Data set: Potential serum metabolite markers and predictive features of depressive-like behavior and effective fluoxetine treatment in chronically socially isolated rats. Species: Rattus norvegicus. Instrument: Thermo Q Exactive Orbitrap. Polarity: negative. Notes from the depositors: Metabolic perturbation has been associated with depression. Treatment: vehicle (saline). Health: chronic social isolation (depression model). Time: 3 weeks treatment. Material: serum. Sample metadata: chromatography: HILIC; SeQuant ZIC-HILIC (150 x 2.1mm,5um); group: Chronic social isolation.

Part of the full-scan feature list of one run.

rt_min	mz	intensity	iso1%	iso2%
16.20	71.0139	1.2e5	-	-
16.20	154.1149	7.5e4	-	-
16.20	231.0611	7.1e4	-	-
16.20	144.0677	4.5e4	-	-
16.20	317.9635	2.4e4	-	-
16.20	214.0185	2.3e4	-	-
16.20	315.9660	2.2e4	-	-
16.20	290.0367	1.8e4	-	-
16.20	165.0566	1.4e4	-	-
16.20	162.0206	1.3e4	-	-
16.20	158.0469	1.2e4	-	-
16.20	192.9333	1.2e4	-	-
16.20	221.1551	1.1e4	-	-
16.20	334.1254	1.0e4	-	-
16.25	239.0400	1.1e5	-	-
16.25	124.0416	2.0e4	-	-
16.30	89.0470	7.6e4	-	-
16.30	260.1249	3.8e4	-	-
16.36	266.0756	5.7e4	-	-
16.36	112.9905	1.6e4	-	-
16.36	166.0155	1.1e4	-	-
16.42	316.1147	2.8e4	-	-
16.42	309.0791	2.3e4	-	-
16.47	101.0254	3.8e5	-	-
16.47	201.0387	2.9e5	8	-
16.47	173.0956	1.2e5	-	-
16.47	131.0879	6.1e4	-	-
16.47	285.1179	5.9e4	-	-
16.47	173.1650	5.3e4	-	-
16.47	383.1922	4.4e4	-	-
16.47	584.3225	3.6e4	-	-
16.47	173.1290	2.5e4	-	-
16.47	224.0780	2.0e4	-	-
16.47	116.0447	1.8e4	-	-
16.47	172.0989	1.7e4	-	-
16.47	118.0061	1.2e4	-	-
16.47	568.3607	1.2e4	-	-
16.47	122.0342	1.1e4	-	-
16.47	108.0468	1.0e4	-	-
16.47	141.0568	9.9e3	-	-
16.52	567.3330	5.1e5	24	-
16.52	161.0465	3.6e5	-	-
16.52	521.3269	2.7e5	-	-
16.52	263.1359	2.5e5	-	-
16.52	369.1977	1.4e5	-	-
16.52	117.0571	1.4e5	-	-
16.52	182.1101	1.2e5	-	-
16.52	319.0344	1.2e5	-	-
16.52	357.2241	1.1e5	-	-
16.52	273.0291	9.7e4	-	-
16.52	577.3416	8.6e4	-	-
16.52	209.0814	8.4e4	-	-
16.52	437.2479	7.3e4	-	-
16.52	114.0571	6.7e4	-	-
16.52	229.1182	5.6e4	-	-
16.52	165.0898	5.6e4	-	-
16.52	557.3041	4.2e4	-	-
16.52	251.1001	3.5e4	-	-
16.52	236.1001	3.3e4	-	-
16.52	148.9922	2.6e4	-	-
16.52	303.0620	2.3e4	-	-
16.52	258.0818	2.1e4	-	-
16.52	194.0828	1.8e4	-	-
16.52	164.0728	1.6e4	-	-
16.52	257.0657	1.4e4	-	-
16.58	75.0089	4.4e5	4	3
16.58	61.9882	2.0e5	-	-
16.58	342.1894	1.1e5	-	-
16.58	89.0029	8.8e4	-	-
16.58	89.0483	6.1e4	-	-
16.58	171.1035	1.4e4	-	-
16.58	86.0253	1.2e4	-	-
16.58	164.0363	1.1e4	-	-
16.58	94.0053	1.1e4	-	-
16.63	189.1252	3.8e5	-	-
16.63	202.1203	1.5e5	-	-
16.63	236.0655	1.5e5	-	-
16.63	280.0913	6.9e4	-	-
16.63	151.0523	5.0e4	-	-
16.63	314.0079	3.5e4	-	-
16.63	214.0840	2.3e4	-	-
16.63	89.0073	1.8e4	-	-
16.63	317.1465	1.8e4	-	-
16.63	219.0150	1.1e4	-	-
16.69	253.0557	1.1e5	-	-
16.69	89.0472	8.0e4	-	-
16.69	335.1571	7.0e4	11	-
16.69	89.0151	5.7e4	-	-
16.69	148.0449	1.2e4	-	-
16.74	174.0027	2.3e5	-	-
16.74	229.9526	2.7e4	-	-
16.74	160.8978	1.9e4	-	-
16.80	101.0254	4.2e5	-	-
16.80	219.1353	9.9e4	-	-
16.80	631.3040	1.1e4	-	-
16.80	127.0044	9.7e3	-	-
16.80	580.7794	8.0e3	-	-
16.85	91.0293	2.8e5	-	-
16.85	71.0139	1.3e5	-	-
16.85	134.0007	1.4e4	-	-
16.85	112.9911	1.2e4	-	-
16.85	134.0483	1.1e4	-	-
16.85	171.0672	1.1e4	-	-
16.85	222.0499	9.7e3	-	-
16.85	125.0368	9.4e3	-	-
16.85	123.0100	7.8e3	-	-
16.85	88.9578	7.0e3	-	-
16.91	129.0570	5.5e5	-	-
16.91	291.0283	3.5e5	9	5
16.91	213.0862	2.7e5	-	-
16.91	135.0311	2.7e5	-	-
16.91	274.1771	1.6e5	-	-
16.91	153.1135	1.6e5	-	-
16.91	391.1284	1.6e5	14	-
16.91	129.9769	1.3e5	-	-
16.91	147.0310	9.7e4	-	-
16.91	332.0317	8.8e4	19	-
16.91	293.1757	8.8e4	21	-
16.91	102.9579	7.4e4	-	-
16.91	149.0465	6.9e4	10	-
16.91	280.9995	5.9e4	-	-
16.91	172.9586	5.9e4	-	-
16.91	191.1044	3.8e4	-	-
16.91	277.1401	3.6e4	-	-
16.91	281.0729	3.4e4	-	-
16.91	217.1197	3.2e4	-	-
16.91	459.1163	3.2e4	-	-
16.91	325.1616	3.0e4	-	-
16.91	143.0724	2.7e4	-	-
16.91	381.0997	2.5e4	-	-
16.91	270.9708	2.3e4	-	-
16.91	257.1119	2.2e4	-	-
16.91	203.0574	2.2e4	-	-
16.91	316.9474	2.2e4	-	-
16.91	247.1299	2.1e4	-	-
16.91	310.0764	2.1e4	-	-
16.91	144.0313	2.1e4	-	-
16.91	289.0328	2.1e4	-	-
16.91	275.0560	1.9e4	-	-
16.91	230.9971	1.6e4	-	-
16.91	157.0516	1.4e4	-	-
16.91	359.0157	1.3e4	-	-
16.91	236.1055	1.3e4	-	-
16.91	162.0206	1.1e4	-	-
16.91	157.0879	1.1e4	-	-
16.91	221.1551	1.0e4	-	-
16.91	342.0874	1.0e4	-	-
16.91	265.1478	9.6e3	-	-
16.91	164.9483	9.0e3	-	-
16.91	319.0634	8.9e3	-	-
16.91	237.0619	8.9e3	-	-
16.91	308.0186	7.6e3	-	-
16.91	196.9213	7.2e3	-	-
16.96	307.1509	2.0e5	16	-
16.96	140.9872	5.5e4	-	-
16.96	230.0759	4.0e4	-	-
16.96	176.0571	3.1e4	-	-
16.96	89.0076	2.5e4	-	-
16.96	218.9638	2.4e4	-	-
16.96	154.9485	2.2e4	-	-
16.96	375.1383	1.5e4	-	-
16.96	77.0155	1.2e4	-	-
16.96	175.0256	1.1e4	-	-
16.96	166.0447	1.0e4	-	-
16.96	128.0542	8.9e3	-	-
17.02	363.1770	1.7e4	-	-
17.02	209.0559	1.2e4	-	-
17.02	208.9350	1.2e4	-	-
17.02	140.0113	8.3e3	-	-
17.02	114.0291	7.7e3	-	-
17.02	191.0207	7.2e3	-	-
17.07	89.0477	8.1e4	-	-
17.07	213.9111	1.8e4	-	-
17.07	267.0721	1.7e4	-	-
17.07	335.0544	1.3e4	-	-
17.07	121.0056	7.9e3	-	-
17.07	210.0704	7.5e3	-	-
17.13	132.8691	2.3e5	-	-
17.13	324.0925	4.8e4	-	-
17.13	307.1024	3.8e4	-	-
17.13	351.1285	2.3e4	-	-
17.13	230.1511	1.1e4	-	-
17.13	158.0468	9.9e3	-	-
17.18	89.0341	6.5e4	-	-
17.18	66.0097	4.4e4	-	-
17.18	202.1203	3.7e4	-	-
17.18	187.0087	1.4e4	-	-
17.18	74.0249	1.3e4	-	-
17.18	127.0048	8.6e3	-	-
17.24	89.0476	7.9e4	-	-
17.24	89.0160	5.4e4	-	-
17.24	171.9873	1.7e4	-	-
17.24	238.9320	7.6e3	-	-
17.29	157.0128	3.2e5	5	-
17.29	91.0293	2.7e5	-	-
17.29	233.1508	2.3e5	-	-
17.29	277.0126	1.7e5	-	-
17.29	187.0426	1.0e5	9	12
17.29	221.0126	8.1e4	-	-
17.29	251.0772	5.4e4	-	-
